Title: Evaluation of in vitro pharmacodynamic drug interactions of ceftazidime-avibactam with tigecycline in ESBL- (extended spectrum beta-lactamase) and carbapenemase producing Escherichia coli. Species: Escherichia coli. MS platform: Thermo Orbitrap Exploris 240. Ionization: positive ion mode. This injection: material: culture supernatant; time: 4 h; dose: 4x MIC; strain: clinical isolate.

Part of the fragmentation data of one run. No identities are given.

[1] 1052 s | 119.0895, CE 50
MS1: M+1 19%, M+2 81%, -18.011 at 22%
• 73.0840 [100]
• 77.8818 [37]
• 91.0543 [42]
• 93.8672 [36]

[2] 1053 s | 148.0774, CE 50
• 40.9004 [70]
• 45.1268 [70]
• 45.3532 [64]
• 57.0333 [74]
• 66.4382 [74]
• 68.5549 [100]
• 85.0843 [97]
• 89.3529 [72]
• 129.5012 [84]
• 131.0638 [66]

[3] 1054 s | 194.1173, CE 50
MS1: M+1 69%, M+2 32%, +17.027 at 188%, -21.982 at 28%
• 58.0650 [55]
• 68.0487 [34]
• 135.0440 [100]
• 194.1170 [39]

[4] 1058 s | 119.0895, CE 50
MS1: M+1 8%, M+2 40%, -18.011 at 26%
• 47.9538 [50]
• 52.3656 [46]
• 73.0840 [100]
• 92.8399 [58]
• 94.7873 [51]
• 114.1098 [52]

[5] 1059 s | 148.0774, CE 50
• 43.8357 [79]
• 45.5840 [80]
• 69.3469 [100]
• 70.0627 [84]
• 123.8032 [75]

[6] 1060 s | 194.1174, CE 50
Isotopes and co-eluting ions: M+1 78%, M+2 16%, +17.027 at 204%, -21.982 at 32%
• 58.0652 [52]
• 107.0491 [67]
• 135.0439 [100]
• 179.9401 [47]

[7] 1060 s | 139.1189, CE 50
• 61.0152 [72]
• 70.0654 [100]
• 83.0220 [88]

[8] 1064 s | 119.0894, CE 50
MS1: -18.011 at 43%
• 51.9086 [49]
• 73.0843 [100]
• 92.7484 [50]

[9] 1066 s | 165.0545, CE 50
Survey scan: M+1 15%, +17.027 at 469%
• 66.9556 [64]
• 95.0491 [100]
• 120.0813 [68]
• 123.0445 [80]

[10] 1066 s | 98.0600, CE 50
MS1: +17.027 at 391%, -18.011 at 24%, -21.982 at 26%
• 70.0653 [100]
• 98.0597 [38]

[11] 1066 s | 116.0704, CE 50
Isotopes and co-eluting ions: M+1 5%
• 70.0650 [100]
• 116.0705 [21]

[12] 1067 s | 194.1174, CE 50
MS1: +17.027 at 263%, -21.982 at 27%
• 102.9968 [44]
• 107.0497 [74]
• 135.0443 [100]
• 142.0046 [56]

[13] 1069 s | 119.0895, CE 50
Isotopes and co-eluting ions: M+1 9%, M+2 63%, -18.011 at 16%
• 44.2819 [52]
• 51.4320 [57]
• 63.3369 [67]
• 73.0839 [100]
• 80.9883 [56]
• 110.5547 [67]

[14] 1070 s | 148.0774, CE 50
• 65.8889 [55]
• 84.0442 [100]

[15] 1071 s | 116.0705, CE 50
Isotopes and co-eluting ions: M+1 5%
• 70.0650 [100]
• 116.0705 [19]

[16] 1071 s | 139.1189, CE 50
• 48.6659 [95]
• 51.9196 [100]
• 57.5594 [96]
• 103.3997 [89]

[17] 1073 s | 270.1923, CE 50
• 84.0808 [80]
• 111.8418 [35]
• 112.0758 [52]
• 183.1490 [38]
• 211.1432 [62]
• 225.1608 [100]

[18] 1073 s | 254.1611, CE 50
• 70.0652 [100]
• 84.0805 [69]
• 126.1186 [51]
• 135.0124 [50]
• 209.1289 [77]

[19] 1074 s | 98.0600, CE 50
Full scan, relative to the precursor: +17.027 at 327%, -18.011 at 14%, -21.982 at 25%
• 70.0651 [100]
• 98.0602 [44]

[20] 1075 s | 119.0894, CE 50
• 48.1829 [58]
• 50.1011 [50]
• 53.6316 [52]
• 54.4281 [57]
• 56.3406 [57]
• 73.0840 [100]
• 91.5586 [70]

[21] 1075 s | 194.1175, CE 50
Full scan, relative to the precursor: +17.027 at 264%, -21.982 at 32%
• 103.0739 [55]
• 111.4770 [46]
• 131.6535 [50]
• 135.0439 [100]
• 135.8805 [43]

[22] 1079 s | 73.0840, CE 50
• 56.0575 [83]
• 73.0840 [100]

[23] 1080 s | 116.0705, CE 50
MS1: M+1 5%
• 70.0650 [100]
• 116.0705 [22]

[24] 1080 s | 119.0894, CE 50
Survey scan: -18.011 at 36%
• 51.7611 [100]
• 66.1506 [91]
• 73.0840 [85]
• 97.7136 [83]
• 103.0545 [95]

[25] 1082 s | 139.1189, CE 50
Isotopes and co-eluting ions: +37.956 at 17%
• 52.8166 [78]
• 83.7872 [77]
• 84.2710 [96]
• 139.1229 [100]

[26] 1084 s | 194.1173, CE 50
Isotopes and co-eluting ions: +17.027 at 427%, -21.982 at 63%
• 51.8507 [41]
• 54.4156 [37]
• 107.0494 [44]
• 125.2446 [45]
• 135.0444 [100]
• 145.3967 [40]

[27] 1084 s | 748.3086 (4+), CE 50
• 221.8120 [21]
• 228.4175 [100]
• 1886.2489 [29]
• 2188.2009 [31]
• 2743.8145 [29]
• 2825.3567 [29]

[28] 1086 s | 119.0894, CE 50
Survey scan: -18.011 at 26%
• 40.4483 [54]
• 43.7022 [55]
• 44.8500 [46]
• 46.8054 [59]
• 49.7328 [53]
• 50.4197 [48]
• 53.4350 [60]
• 56.0500 [65]
• 59.8396 [50]
• 62.9735 [54]
• 73.0842 [100]

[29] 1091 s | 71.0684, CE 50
• 47.2348 [9]
• 55.0542 [8]
• 58.0689 [8]
• 71.0683 [100]

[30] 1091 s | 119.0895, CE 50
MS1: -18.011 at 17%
• 43.3142 [100]
• 44.1447 [88]
• 47.6340 [91]
• 70.0473 [84]
• 100.3361 [100]

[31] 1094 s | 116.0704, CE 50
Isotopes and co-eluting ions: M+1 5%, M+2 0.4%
• 70.0651 [100]
• 116.0706 [22]

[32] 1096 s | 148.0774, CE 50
• 84.0440 [100]
• 90.2857 [75]
• 94.3880 [73]
• 142.5937 [84]

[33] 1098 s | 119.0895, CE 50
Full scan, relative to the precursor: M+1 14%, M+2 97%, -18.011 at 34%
• 43.3637 [70]
• 44.1012 [80]
• 45.4637 [74]
• 48.0313 [79]
• 52.1744 [100]
• 53.1681 [82]
• 55.2372 [73]
• 57.8796 [86]
• 81.2838 [74]
• 101.1930 [81]

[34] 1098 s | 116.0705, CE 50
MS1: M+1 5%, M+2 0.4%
• 70.0651 [100]
• 116.0706 [20]

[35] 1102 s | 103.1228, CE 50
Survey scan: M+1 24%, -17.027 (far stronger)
• 57.0527 [54]
• 60.2698 [56]
• 63.5321 [56]
• 84.4846 [68]
• 86.0964 [100]
• 91.2128 [71]

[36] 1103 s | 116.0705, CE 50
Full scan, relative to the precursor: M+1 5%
• 70.0651 [100]
• 116.0705 [21]

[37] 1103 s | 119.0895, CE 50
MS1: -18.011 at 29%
• 48.5701 [77]
• 56.0579 [100]

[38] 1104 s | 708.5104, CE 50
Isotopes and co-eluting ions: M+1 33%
• 88.4191 [20]
• 94.4859 [19]
• 228.4178 [100]
• 275.0066 [23]
• 495.2681 [31]

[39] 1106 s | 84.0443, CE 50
• 56.0494 [99]
• 84.0442 [100]

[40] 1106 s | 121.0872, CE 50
• 56.0496 [26]
• 74.0785 [50]
• 93.0700 [18]
• 104.0575 [51]
• 121.0841 [100]

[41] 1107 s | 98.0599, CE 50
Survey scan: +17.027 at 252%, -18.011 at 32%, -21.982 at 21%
• 70.0652 [100]
• 98.0602 [47]

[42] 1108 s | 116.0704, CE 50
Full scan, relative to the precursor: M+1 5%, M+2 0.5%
• 70.0650 [100]
• 116.0705 [20]

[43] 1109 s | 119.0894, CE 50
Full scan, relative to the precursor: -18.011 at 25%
• 43.2552 [94]
• 58.5183 [100]
• 64.6542 [89]
• 77.6214 [99]
• 82.7891 [93]

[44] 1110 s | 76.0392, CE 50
• 42.5429 [100]

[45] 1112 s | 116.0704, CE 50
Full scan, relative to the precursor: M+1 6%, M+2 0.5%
• 70.0650 [100]
• 116.0705 [20]

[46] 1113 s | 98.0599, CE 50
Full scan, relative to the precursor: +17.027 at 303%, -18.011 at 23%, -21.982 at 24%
• 70.0651 [100]
• 98.0600 [56]

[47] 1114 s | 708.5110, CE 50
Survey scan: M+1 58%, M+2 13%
• 80.7052 [36]
• 82.9040 [34]
• 160.6665 [35]
• 192.7146 [35]
• 228.4251 [100]
• 251.6566 [37]
• 327.0784 [48]
• 700.2798 [40]

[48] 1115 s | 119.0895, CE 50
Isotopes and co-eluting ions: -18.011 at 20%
• 49.6668 [73]
• 50.4030 [78]
• 71.7782 [76]
• 73.0840 [100]
• 76.4814 [86]
• 90.6553 [79]
• 103.0543 [91]

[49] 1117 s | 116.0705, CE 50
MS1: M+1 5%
• 70.0650 [100]
• 116.0705 [21]

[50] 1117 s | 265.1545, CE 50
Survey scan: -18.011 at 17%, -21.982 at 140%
• 51.1596 [26]
• 52.3714 [23]
• 52.7726 [25]
• 59.6098 [23]
• 76.4711 [26]
• 120.0808 [79]
• 213.5056 [27]
• 228.4005 [79]
• 228.4329 [100]
• 245.8354 [24]

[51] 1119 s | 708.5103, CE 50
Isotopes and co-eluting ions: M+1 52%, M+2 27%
• 81.1014 [56]
• 95.1225 [59]
• 383.1396 [58]
• 462.4643 [45]
• 495.2701 [100]

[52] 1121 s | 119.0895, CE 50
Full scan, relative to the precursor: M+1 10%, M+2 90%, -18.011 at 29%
• 41.2418 [92]
• 44.2032 [75]
• 60.4974 [89]
• 66.7964 [79]
• 75.1368 [100]
• 102.7168 [92]

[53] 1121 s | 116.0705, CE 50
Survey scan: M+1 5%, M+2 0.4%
• 70.0650 [100]
• 116.0705 [20]

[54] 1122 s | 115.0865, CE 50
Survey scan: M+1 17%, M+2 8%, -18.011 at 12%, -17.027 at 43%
• 40.8446 [3]
• 55.0730 [4]
• 64.8707 [4]
• 70.0651 [100]
• 94.4485 [5]
• 115.0867 [8]

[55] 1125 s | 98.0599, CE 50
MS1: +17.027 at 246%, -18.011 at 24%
• 70.0650 [100]
• 98.0606 [28]

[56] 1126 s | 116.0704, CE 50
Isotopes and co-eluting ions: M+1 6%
• 70.0650 [100]
• 116.0705 [21]

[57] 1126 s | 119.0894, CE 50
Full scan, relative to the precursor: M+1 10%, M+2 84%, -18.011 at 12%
• 40.2978 [54]
• 40.8946 [56]
• 73.0843 [100]

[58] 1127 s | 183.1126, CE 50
• 49.8632 [75]
• 52.2494 [88]
• 52.6643 [68]
• 62.2425 [82]
• 62.4703 [95]
• 70.0649 [90]
• 72.0809 [100]
• 84.0444 [90]
• 90.1548 [74]

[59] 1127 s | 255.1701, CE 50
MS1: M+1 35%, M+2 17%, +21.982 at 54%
• 50.6353 [22]
• 69.6519 [20]
• 71.6252 [24]
• 86.0972 [32]
• 138.1340 [23]
• 205.1307 [29]
• 228.4051 [100]
• 228.4352 [42]
• 237.4985 [22]

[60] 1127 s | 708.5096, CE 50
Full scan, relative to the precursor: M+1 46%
• 122.9135 [61]
• 327.0782 [100]
• 439.2043 [64]
• 495.2682 [86]

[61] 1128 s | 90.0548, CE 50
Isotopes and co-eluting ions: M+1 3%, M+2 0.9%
• 44.0494 [100]
• 90.0549 [6]

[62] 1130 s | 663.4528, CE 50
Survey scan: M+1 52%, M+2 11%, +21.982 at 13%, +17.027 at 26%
• 181.0562 [24]
• 284.0881 [24]
• 321.0671 [28]
• 327.0791 [75]
• 439.2029 [65]
• 495.2659 [100]

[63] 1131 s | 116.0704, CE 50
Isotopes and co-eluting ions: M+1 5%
• 70.0650 [100]
• 116.0705 [21]
